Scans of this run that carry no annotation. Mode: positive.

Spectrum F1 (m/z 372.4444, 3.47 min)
159.114  0.10
173.128  0.06
185.092  0.06
187.107  0.16
201.123  0.09
209.128  0.04
226.156  0.12
244.166  1.00
245.170  0.16
282.180  0.08
300.193  0.14
301.192  0.06
313.185  0.08
331.197  0.52
332.201  0.06
369.214  0.06

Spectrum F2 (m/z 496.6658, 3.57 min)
165.055  0.16
182.082  0.63
185.094  0.16
237.123  0.17
253.166  1.00
270.192  0.74
283.128  0.71
315.166  0.16
325.151  0.18
341.265  0.34
347.207  0.17
348.155  0.16
352.233  0.17
369.260  0.56
370.262  0.19
383.730  0.20
397.730  0.30
479.260  0.28

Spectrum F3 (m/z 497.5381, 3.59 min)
182.082  0.45
242.113  0.16
253.166  1.00
265.118  0.16
270.192  0.61
283.130  0.59
315.166  0.22
341.265  0.41
347.205  0.28
348.155  0.16
369.259  0.51
370.264  0.18
383.731  0.22
397.729  0.26
441.949  0.67
442.284  0.41
479.261  0.22
479.762  0.16

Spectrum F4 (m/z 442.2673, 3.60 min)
183.150  0.32
185.165  1.00
199.145  0.28
211.144  0.58
213.159  0.66
214.162  0.23
216.135  0.66
226.119  0.47
243.145  0.49
246.146  0.32
310.211  0.50
312.168  0.23
320.711  0.24
330.177  0.31
347.204  0.25
370.244  0.42
419.779  0.30
420.281  0.29

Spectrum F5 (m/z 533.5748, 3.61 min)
199.107  0.17
227.102  0.43
239.114  0.25
257.125  0.42
259.093  0.30
356.146  0.55
358.160  0.24
385.182  0.20
417.209  0.24
455.211  0.36
456.216  0.17
467.736  0.33
468.232  0.18
468.732  0.18
469.228  0.20
476.739  1.00
477.241  0.69
498.266  0.20

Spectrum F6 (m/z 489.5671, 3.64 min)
182.082  0.44
237.123  0.15
253.166  1.00
254.170  0.17
270.193  0.70
283.130  0.54
309.156  0.21
325.211  0.19
339.207  0.14
341.265  0.28
348.156  0.19
352.234  0.17
369.260  0.69
370.262  0.18
375.735  0.26
376.237  0.15
389.732  0.14
471.264  0.16

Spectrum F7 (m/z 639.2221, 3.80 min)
185.129  0.86
242.150  0.46
243.108  0.60
258.108  0.45
260.197  0.54
300.127  0.35
356.194  0.57
369.140  0.39
371.166  0.38
374.877  0.33
407.264  1.00
518.259  0.52
518.757  0.41
536.308  0.73
573.777  0.39
582.288  0.47
582.789  0.33
630.325  0.33

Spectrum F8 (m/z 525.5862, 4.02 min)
199.145  0.14
217.134  0.17
245.129  0.20
292.141  0.30
303.163  1.00
317.161  0.46
317.663  0.23
344.196  0.12
352.696  0.17
353.199  0.16
361.199  0.24
366.695  0.16
367.198  0.25
389.191  0.73
390.197  0.26
426.224  0.26
426.726  0.14
508.265  0.15

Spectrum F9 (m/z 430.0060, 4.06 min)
215.139  0.11
221.097  0.12
253.166  1.00
254.170  0.20
270.193  0.53
279.184  0.11
319.702  0.15
340.198  0.13
341.267  0.19
352.234  0.14
369.259  0.18
426.281  0.27
427.287  0.12

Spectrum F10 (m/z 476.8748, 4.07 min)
169.134  0.70
185.129  0.76
197.129  0.75
209.092  0.60
226.120  0.77
243.145  0.81
266.161  0.41
269.160  0.49
294.156  1.00
311.173  0.92
325.186  0.31
346.670  0.38
378.204  0.31
413.228  0.38
422.239  0.34
439.266  0.31
441.224  0.33
468.243  0.34

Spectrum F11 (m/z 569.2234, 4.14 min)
199.108  0.18
227.104  0.28
239.113  0.15
257.124  0.29
259.093  0.14
356.144  0.43
358.160  0.17
367.172  0.12
368.157  0.17
385.181  0.15
417.211  0.11
455.213  0.29
467.734  0.25
468.234  0.15
476.740  1.00
477.241  0.47
477.742  0.18
498.266  0.16

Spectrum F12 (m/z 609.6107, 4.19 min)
185.130  0.14
276.154  0.11
313.149  0.09
358.172  0.11
443.734  1.00
444.235  0.52
444.735  0.20
446.259  0.11
488.267  0.20
512.246  0.17
517.268  0.31
517.769  0.31
526.283  0.09
546.962  0.09
568.800  0.18
569.302  0.14
573.813  0.24
574.318  0.14

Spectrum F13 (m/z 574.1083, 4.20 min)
209.104  0.11
212.104  0.41
244.093  0.20
261.119  0.44
266.125  0.16
294.119  0.10
298.175  0.15
308.172  0.86
309.173  0.12
324.119  0.22
341.145  0.56
351.213  0.28
358.172  1.00
359.174  0.22
379.208  0.80
380.211  0.20
411.258  0.12
476.260  0.17

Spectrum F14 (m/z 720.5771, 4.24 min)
249.160  1.00
250.164  0.15
260.198  0.11
277.154  0.64
278.156  0.12
348.191  0.14
371.165  0.08
405.174  0.07
407.264  0.07
412.141  0.08
536.305  0.17
562.768  0.12
563.267  0.08
582.288  0.20
582.790  0.17
638.827  0.16
664.364  0.11
686.274  0.07

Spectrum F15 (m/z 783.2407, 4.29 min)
214.156  0.05
225.125  0.08
226.118  0.09
227.176  0.09
242.150  0.30
283.130  0.07
326.244  0.19
358.171  1.00
359.174  0.17
425.312  0.07
457.239  0.07
625.282  0.14
683.858  0.05
692.365  0.05
717.353  0.05
726.356  0.06
773.894  0.05
774.394  0.09

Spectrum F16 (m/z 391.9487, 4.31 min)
185.164  0.08
198.122  0.08
199.180  0.48
200.183  0.12
213.160  0.08
226.118  0.20
227.067  0.18
227.176  1.00
228.179  0.14
243.109  0.15
244.094  0.20
261.120  0.15
324.117  0.13
324.226  0.15
326.244  0.30
341.145  0.32
342.148  0.10
358.171  0.18

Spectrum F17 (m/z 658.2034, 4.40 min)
246.181  0.14
249.160  0.35
277.155  0.17
296.123  0.13
314.136  0.11
379.233  0.11
415.182  0.18
442.912  0.14
443.243  0.17
456.316  0.23
509.257  0.10
510.792  0.17
519.795  1.00
520.296  0.63
520.799  0.37
536.290  0.10
624.404  0.36
628.987  0.11

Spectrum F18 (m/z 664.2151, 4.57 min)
227.102  0.17
356.144  0.22
358.168  0.20
455.213  0.18
458.729  0.25
467.735  0.24
501.520  0.18
518.234  0.23
524.278  0.24
563.800  0.27
597.810  0.19
598.293  0.16
598.786  0.28
607.295  1.00
607.798  0.90
608.299  0.35
633.362  0.19
633.696  0.17

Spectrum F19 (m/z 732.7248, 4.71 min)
185.165  0.15
197.128  0.09
213.160  0.50
214.162  0.06
325.187  0.12
326.243  0.16
514.260  0.12
561.270  0.08
561.766  0.06
569.778  1.00
570.279  0.53
570.779  0.18
571.280  0.07
585.297  0.08
626.319  0.40
626.819  0.31
627.324  0.12
700.324  0.07

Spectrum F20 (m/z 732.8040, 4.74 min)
185.164  0.12
213.160  0.31
325.188  0.10
326.244  0.11
408.212  0.11
456.284  0.12
456.787  0.11
514.261  0.10
561.264  0.09
569.776  1.00
570.277  0.56
570.777  0.17
571.281  0.09
585.294  0.07
626.319  0.47
626.818  0.40
627.318  0.13
681.685  0.11

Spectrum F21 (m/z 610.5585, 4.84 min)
191.119  0.06
199.108  0.21
219.114  0.05
227.103  0.56
228.107  0.05
245.113  0.05
277.119  0.24
295.129  0.10
316.166  0.05
374.172  0.06
392.182  1.00
393.184  0.25
463.218  0.10

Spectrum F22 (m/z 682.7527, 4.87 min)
228.135  0.43
257.124  0.14
299.171  1.00
300.172  0.16
356.145  0.18
367.233  0.11
368.157  0.11
384.260  0.11
385.181  0.14
412.254  0.13
455.212  0.17
476.740  0.32
477.240  0.15
525.625  0.12
525.962  0.11
547.980  0.12
548.313  0.11
568.296  0.12

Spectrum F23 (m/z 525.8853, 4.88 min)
169.134  0.65
185.128  0.78
197.129  0.81
209.093  0.40
211.145  0.23
226.119  0.71
233.127  0.22
243.145  1.00
253.118  0.22
269.160  0.32
294.155  0.75
311.171  0.93
312.172  0.30
325.186  0.23
362.208  0.21
413.227  0.22
439.265  0.38
513.282  0.26

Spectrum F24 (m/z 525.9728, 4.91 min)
169.134  0.25
185.129  0.32
191.119  0.39
197.129  0.36
199.109  0.25
226.119  0.37
227.103  1.00
243.146  0.54
277.118  0.29
294.155  0.40
311.174  0.47
347.192  0.48
374.172  0.86
417.223  0.98
417.725  0.52
439.266  0.29
487.254  0.28
500.264  0.24

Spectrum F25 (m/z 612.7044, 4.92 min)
223.108  0.48
240.097  0.15
242.150  0.18
249.160  1.00
250.164  0.18
277.155  0.83
278.157  0.19
314.182  0.13
328.232  0.16
371.206  0.12
417.223  0.34
417.728  0.20
418.227  0.15
484.289  0.13
521.307  0.15
567.326  0.18
578.333  0.21
595.319  0.13

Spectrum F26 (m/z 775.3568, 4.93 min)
185.165  0.14
213.160  0.67
214.163  0.11
312.228  1.00
313.232  0.11
325.188  0.08
397.317  0.09
425.311  0.14
554.259  0.14
562.769  0.67
563.271  0.47
563.771  0.14
571.282  0.09
619.311  0.32
619.814  0.27
620.311  0.07
668.845  0.07
686.310  0.08

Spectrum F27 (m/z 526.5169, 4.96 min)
191.118  0.29
199.109  0.25
201.087  0.17
219.113  0.11
227.103  0.79
242.186  0.17
249.124  0.12
277.118  0.20
347.192  0.39
372.700  0.19
374.171  0.78
375.174  0.18
417.224  1.00
417.725  0.50
459.259  0.12
460.274  0.14
487.255  0.19
518.295  0.16

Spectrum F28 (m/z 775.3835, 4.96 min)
185.165  0.14
213.160  0.84
214.163  0.12
312.228  1.00
313.231  0.16
325.186  0.11
397.316  0.12
417.225  0.18
417.724  0.20
425.310  0.17
562.768  0.56
563.267  0.43
563.767  0.28
571.284  0.17
619.309  0.17
619.808  0.27
620.310  0.12
686.308  0.10

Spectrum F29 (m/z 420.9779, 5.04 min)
171.113  0.16
181.097  0.12
199.108  0.11
199.181  0.61
227.176  0.98
228.180  0.15
238.119  0.44
256.129  0.48
257.131  0.12
289.189  0.17
298.212  1.00
299.215  0.20
327.201  0.21
341.217  0.13
355.199  0.24
369.213  0.15
382.207  0.10
397.280  0.21

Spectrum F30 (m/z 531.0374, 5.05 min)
191.118  0.23
199.107  0.23
219.113  0.15
227.112  0.81
249.096  0.14
267.108  0.21
277.117  0.13
338.145  0.18
356.156  0.37
357.159  0.12
374.170  0.29
375.174  0.12
377.181  0.13
412.702  0.13
421.706  1.00
422.207  0.53
422.710  0.15
469.237  0.19

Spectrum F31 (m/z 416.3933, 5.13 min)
172.097  0.12
177.091  0.10
187.113  0.16
194.118  0.13
205.087  0.21
215.108  0.50
216.111  0.13
243.102  0.34
244.105  0.10
256.098  0.13
261.113  0.37
274.107  0.80
278.139  1.00
279.125  0.14
279.141  0.25
292.117  0.34
296.149  0.52
297.152  0.12

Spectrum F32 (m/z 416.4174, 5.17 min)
172.096  0.11
187.112  0.10
194.117  0.24
205.087  0.18
215.107  0.38
216.110  0.12
243.102  0.49
256.096  0.09
260.130  0.10
261.112  0.39
274.108  1.00
275.110  0.12
278.139  0.88
279.143  0.15
292.118  0.15
296.148  0.57
297.153  0.14
314.140  0.08

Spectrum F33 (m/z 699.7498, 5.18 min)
227.103  0.19
320.113  0.10
356.145  0.28
417.211  0.09
455.212  0.19
467.733  0.17
518.236  0.14
519.237  0.09
532.263  0.09
536.274  0.20
536.775  0.16
541.269  0.11
598.289  0.15
598.786  0.13
599.284  0.12
607.296  1.00
607.797  0.77
608.297  0.26

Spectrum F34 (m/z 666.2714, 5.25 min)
185.129  0.20
240.134  0.14
260.197  0.14
493.786  0.13
500.277  1.00
500.779  0.53
501.279  0.21
512.244  0.25
552.807  0.14
558.293  0.27
558.544  0.19
558.793  0.17
559.041  0.12
559.346  0.14
573.811  0.60
574.312  0.40
574.814  0.15
613.855  0.12

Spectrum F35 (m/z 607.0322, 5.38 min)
183.149  0.11
211.144  0.24
251.149  0.17
279.144  0.12
295.164  0.19
382.190  1.00
383.194  0.23
388.217  0.11
392.218  0.34
393.222  0.11
402.214  0.22
402.717  0.15
411.221  0.11
436.746  0.12
451.240  0.14
495.273  0.53
496.278  0.15
586.009  0.11

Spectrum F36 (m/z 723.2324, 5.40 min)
199.108  0.12
238.119  0.20
256.130  0.26
327.204  0.35
328.206  0.10
355.197  0.30
356.201  0.12
426.234  0.09
444.245  1.00
445.248  0.22
451.739  0.25
452.241  0.11
501.271  0.14
543.310  0.14
605.264  0.26
606.270  0.09
628.833  0.09
718.351  0.15

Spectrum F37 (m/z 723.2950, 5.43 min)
238.119  0.13
256.129  0.29
327.202  0.36
355.197  0.34
444.245  1.00
445.248  0.21
451.739  0.22
452.241  0.11
485.278  0.20
501.273  0.21
605.265  0.36
606.269  0.13
606.307  0.16
620.334  0.13
628.834  0.15
705.354  0.13
718.348  0.17
719.352  0.11

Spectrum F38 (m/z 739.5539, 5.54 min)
199.181  0.27
227.176  0.40
257.125  0.22
299.171  0.58
341.218  0.81
356.145  0.32
368.156  0.14
384.260  0.20
385.182  0.18
412.255  1.00
413.257  0.28
455.213  0.42
476.740  0.19
480.318  0.23
497.343  0.20
498.266  0.15
525.338  0.21
568.297  0.15

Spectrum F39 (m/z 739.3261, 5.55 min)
199.181  0.23
227.176  0.22
257.125  0.25
299.171  0.47
341.218  0.67
356.145  0.23
384.259  0.13
385.182  0.18
412.255  1.00
413.257  0.19
455.211  0.31
476.740  0.18
480.317  0.14
497.343  0.20
498.266  0.12
525.338  0.23
568.298  0.14
696.355  0.16

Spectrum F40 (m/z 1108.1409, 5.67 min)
201.161  0.08
259.081  0.10
295.101  0.11
321.084  0.07
381.315  0.16
421.346  0.69
422.350  0.25
423.360  0.08
439.355  1.00
440.360  0.43
441.364  0.08
457.367  0.37
458.373  0.14
553.382  0.08
571.395  0.09
597.379  0.11
615.386  0.11
633.398  0.08

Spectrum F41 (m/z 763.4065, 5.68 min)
219.134  0.12
229.119  0.17
282.181  0.23
283.185  0.09
316.166  0.12
376.186  0.22
387.224  1.00
388.148  0.10
388.226  0.23
431.192  0.10
473.238  0.12
510.291  0.11
534.293  0.22
544.274  0.34
629.364  0.10
657.358  0.34
658.362  0.14
763.400  0.10

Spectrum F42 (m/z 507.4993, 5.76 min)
185.786  0.07
217.134  0.81
218.137  0.10
245.128  1.00
246.133  0.26
263.139  0.49
264.144  0.07
360.191  0.20
361.194  0.07
364.200  0.06
392.195  0.22
393.199  0.05
394.722  0.08

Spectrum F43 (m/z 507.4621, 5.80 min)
217.134  0.73
218.136  0.09
227.176  0.71
228.179  0.15
245.129  1.00
246.132  0.23
263.139  0.31
264.142  0.05
281.137  0.05
360.192  0.20
361.195  0.07
392.197  0.19
393.200  0.05
411.205  0.05

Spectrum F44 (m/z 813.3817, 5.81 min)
217.133  0.07
228.135  0.42
254.150  0.08
299.171  1.00
300.174  0.14
356.146  0.10
367.235  0.07
384.260  0.14
412.254  0.20
455.215  0.09
518.233  0.08
568.292  0.08
607.295  0.19
607.797  0.12
629.275  0.07
646.291  0.07
759.371  0.08
806.407  0.06

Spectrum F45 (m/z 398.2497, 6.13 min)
159.081  0.07
172.098  0.18
187.113  0.04
204.102  0.16
215.107  0.23
233.117  0.04
243.103  0.06
260.128  0.12
261.112  0.19
274.108  0.05
276.123  0.05
278.139  1.00
279.141  0.20
292.118  0.08

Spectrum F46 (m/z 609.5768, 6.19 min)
211.142  0.07
233.166  0.07
261.161  0.10
272.162  0.10
316.188  0.07
388.225  0.07
401.217  0.07
419.227  0.15
451.225  0.07
495.283  0.07
501.233  0.07
543.801  0.07
553.780  1.00
554.281  0.58
554.781  0.31
555.279  0.12
557.324  0.07

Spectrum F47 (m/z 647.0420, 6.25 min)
213.160  0.11
219.150  0.28
227.176  0.21
244.093  0.09
244.129  0.79
245.132  0.10
247.144  1.00
248.148  0.19
326.243  0.15
360.228  0.85
361.232  0.21
445.317  0.15
460.166  0.13
473.312  0.37
474.312  0.13
572.380  0.11
573.249  0.16
645.342  0.11

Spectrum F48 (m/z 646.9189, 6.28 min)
199.181  0.07
213.160  0.11
219.149  0.30
227.176  0.17
244.130  0.36
247.145  0.91
248.148  0.18
288.192  0.11
326.243  0.15
346.212  0.07
360.228  1.00
361.231  0.20
445.316  0.16
459.295  0.10
473.312  0.40
474.315  0.14
572.380  0.08
644.845  0.07

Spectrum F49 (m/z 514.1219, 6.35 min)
188.071  0.70
199.108  0.15
199.181  0.52
205.098  0.80
227.176  0.86
228.179  0.14
238.119  0.35
256.129  0.63
276.135  0.46
298.213  1.00
299.215  0.22
327.203  0.63
355.198  0.67
356.200  0.18
369.285  0.14
397.280  0.14
398.240  0.17
426.234  0.35

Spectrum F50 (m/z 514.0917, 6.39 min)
188.071  0.66
199.108  0.13
199.181  0.42
205.098  0.63
206.100  0.13
227.176  0.92
228.179  0.16
238.118  0.26
256.130  0.68
276.135  0.48
298.212  1.00
299.216  0.21
327.202  0.59
355.197  0.59
397.280  0.14
398.239  0.13
426.234  0.39
468.281  0.12

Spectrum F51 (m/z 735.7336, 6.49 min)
235.146  0.20
243.135  0.15
245.130  0.26
261.146  0.09
263.139  0.52
279.135  0.10
358.212  0.47
359.215  0.10
360.215  0.09
376.223  1.00
377.224  0.17
447.294  0.31
475.293  0.42
476.294  0.16
576.341  0.09
604.332  0.37
605.339  0.10
629.335  0.08

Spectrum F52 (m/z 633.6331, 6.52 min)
169.097  0.13
205.098  0.16
217.134  0.27
245.129  0.57
246.132  0.08
282.182  0.35
283.185  0.07
316.165  1.00
317.168  0.16
318.181  0.31
319.185  0.09
401.254  0.37
402.257  0.06
429.249  0.39
430.251  0.13
486.271  0.38
487.275  0.13
558.283  0.05

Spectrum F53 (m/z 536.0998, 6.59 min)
183.149  0.21
198.124  0.25
211.145  0.26
226.119  0.69
268.166  0.68
276.135  0.38
277.118  0.24
294.145  0.34
310.212  0.26
353.256  0.34
367.235  0.26
374.171  0.63
381.250  0.23
391.197  1.00
393.249  0.31
411.259  0.21
450.271  0.30
452.323  0.24

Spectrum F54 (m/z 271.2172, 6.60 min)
153.020  0.04
169.065  0.09
187.039  0.04
187.075  0.05
197.060  0.15
198.065  0.05
215.071  0.82
216.074  0.13
225.055  0.11
242.058  0.04
243.065  1.00
244.069  0.10
253.050  0.42
254.053  0.06

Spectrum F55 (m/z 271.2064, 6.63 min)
149.023  0.04
153.020  0.09
169.064  0.06
173.061  0.05
187.075  0.05
197.060  0.15
198.065  0.04
200.047  0.05
201.056  0.06
215.071  0.93
216.073  0.14
225.054  0.14
227.071  0.05
229.050  0.06
243.065  1.00
244.069  0.15
253.050  0.59
254.054  0.07

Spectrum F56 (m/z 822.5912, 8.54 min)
188.056  0.09
236.111  0.50
237.113  0.14
293.098  1.00
293.132  0.98
294.101  0.17
294.135  0.19
311.108  0.20
380.163  0.13
398.174  0.12
506.194  0.07
512.172  0.08
530.182  0.08
567.211  0.37
568.213  0.15
585.222  0.65
586.223  0.28
603.232  0.08

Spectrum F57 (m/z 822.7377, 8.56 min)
188.056  0.10
236.111  0.48
237.115  0.06
293.098  0.71
293.131  1.00
294.101  0.14
294.134  0.17
311.109  0.18
312.111  0.07
380.163  0.14
398.175  0.10
530.182  0.09
567.210  0.37
568.214  0.17
585.221  0.62
586.224  0.24
587.225  0.09
603.230  0.07

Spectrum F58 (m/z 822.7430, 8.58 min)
188.057  0.13
236.111  0.57
237.114  0.09
293.098  1.00
293.132  0.88
294.100  0.11
294.135  0.20
311.109  0.19
380.163  0.14
398.174  0.12
512.171  0.08
530.181  0.10
567.211  0.35
568.211  0.12
585.221  0.78
586.224  0.29
587.222  0.09
603.231  0.11

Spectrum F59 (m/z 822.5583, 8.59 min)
236.111  0.31
237.112  0.08
275.088  0.08
293.098  0.69
293.132  1.00
294.134  0.16
295.133  0.07
311.109  0.18
380.164  0.12
398.174  0.06
515.762  0.05
530.183  0.06
567.210  0.35
568.219  0.14
585.221  0.74
586.223  0.24
587.220  0.10
588.224  0.07

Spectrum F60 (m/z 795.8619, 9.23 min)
236.111  0.73
237.114  0.16
293.132  1.00
294.135  0.16
295.127  0.05
380.163  0.18
398.173  0.27
399.176  0.06

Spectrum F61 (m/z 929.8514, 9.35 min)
195.173  0.07
203.179  0.09
215.178  0.09
217.194  0.08
219.174  0.11
221.190  0.07
233.189  0.06
315.269  0.07
383.331  0.09
405.352  0.11
423.361  1.00
424.364  0.34
441.371  0.83
442.375  0.35
599.392  0.26
617.403  0.07
738.383  0.08
883.480  0.07

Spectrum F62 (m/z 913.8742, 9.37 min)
203.180  0.11
207.177  0.06
217.195  0.11
221.192  0.11
247.205  0.10
273.223  0.05
279.108  0.06
305.088  0.09
315.269  0.07
383.330  0.14
405.349  0.11
423.361  0.83
424.364  0.33
441.371  1.00
442.375  0.24
443.380  0.06
599.394  0.17
600.395  0.10

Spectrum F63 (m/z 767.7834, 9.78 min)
203.180  0.13
215.181  0.07
217.197  0.08
221.191  0.07
233.190  0.12
236.111  0.07
247.206  0.11
315.269  0.07
382.179  0.12
383.327  0.07
405.350  0.14
423.361  0.85
424.364  0.29
441.372  1.00
442.375  0.29
443.380  0.07
599.395  0.12
600.399  0.06

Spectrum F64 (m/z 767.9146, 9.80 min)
193.160  0.08
203.179  0.08
207.175  0.07
217.196  0.11
219.176  0.07
221.190  0.11
233.191  0.09
247.205  0.12
315.267  0.08
383.329  0.08
405.351  0.16
423.361  0.98
424.364  0.36
425.366  0.06
441.372  1.00
442.375  0.28
599.393  0.16
600.396  0.08

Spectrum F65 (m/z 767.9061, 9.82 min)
203.180  0.15
217.196  0.09
219.175  0.12
221.192  0.11
233.190  0.11
236.112  0.09
247.206  0.09
261.222  0.09
329.283  0.09
383.329  0.16
405.350  0.16
423.362  0.99
424.365  0.37
425.369  0.09
441.373  1.00
442.375  0.33
599.393  0.12
600.400  0.09

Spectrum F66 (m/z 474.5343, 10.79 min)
187.150  0.14
209.132  0.22
224.129  0.22
272.202  0.14
287.163  0.15
304.190  0.18
332.221  0.39
342.206  0.22
360.216  0.43
368.294  0.39
369.297  0.16
378.227  0.16
394.311  0.27
420.288  0.18
438.300  0.63
439.300  0.18
456.310  1.00
457.313  0.40

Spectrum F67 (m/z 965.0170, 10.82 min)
438.300  0.13
456.311  0.57
457.313  0.18
474.322  1.00
475.324  0.26

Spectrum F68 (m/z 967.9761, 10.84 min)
360.217  0.04
368.293  0.04
438.300  0.16
439.300  0.05
456.310  0.68
457.314  0.20
458.317  0.05
474.321  1.00
475.324  0.34
476.326  0.08

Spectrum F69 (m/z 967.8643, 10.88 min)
368.294  0.05
438.299  0.09
456.310  0.53
457.313  0.15
474.320  1.00
475.324  0.32
476.329  0.05

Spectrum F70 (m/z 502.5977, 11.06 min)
160.097  1.00
161.101  0.11
172.097  0.06
187.150  0.07
202.109  0.23
207.102  0.09
209.133  0.06
215.143  0.05
255.176  0.08
270.169  0.07
284.184  0.06
315.200  0.06
343.190  0.08
378.263  0.43
379.265  0.15
406.258  0.21
407.262  0.12
484.342  0.26

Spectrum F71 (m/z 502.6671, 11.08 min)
160.098  1.00
161.100  0.06
187.148  0.08
202.108  0.22
205.160  0.06
207.102  0.05
215.143  0.06
270.170  0.06
310.202  0.06
336.216  0.05
350.230  0.08
360.252  0.05
378.264  0.50
379.265  0.14
406.258  0.31
407.262  0.09
484.342  0.14
485.344  0.08

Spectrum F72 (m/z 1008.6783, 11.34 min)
515.297  0.48
516.299  0.23
516.368  1.00
517.299  0.05
517.370  0.38
518.322  0.05
518.376  0.08

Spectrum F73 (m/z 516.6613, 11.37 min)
169.102  0.46
184.074  0.57
185.134  0.60
187.150  0.93
195.117  1.00
197.132  0.55
202.168  0.67
203.108  0.50
207.104  0.57
217.121  0.46
231.104  0.46
235.097  0.59
273.149  0.79
297.183  0.66
311.234  0.52
343.195  0.71
419.204  0.98
420.206  0.55

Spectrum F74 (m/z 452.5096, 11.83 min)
237.222  0.05
280.263  0.14
311.259  1.00
312.262  0.23

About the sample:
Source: Sorangium cellulosum
Acquired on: maXis 4G
Method: SPL-MS2
Medium: M medium
Extract: culture extract
Strain: So ceGT47
Title: Sorangium cellulosum So ce38 and So ceGT47, various media, auto-MS2 and SPL-MS2
Tags: myxobacteria, Sorangium cellulosum, SPL-MS2
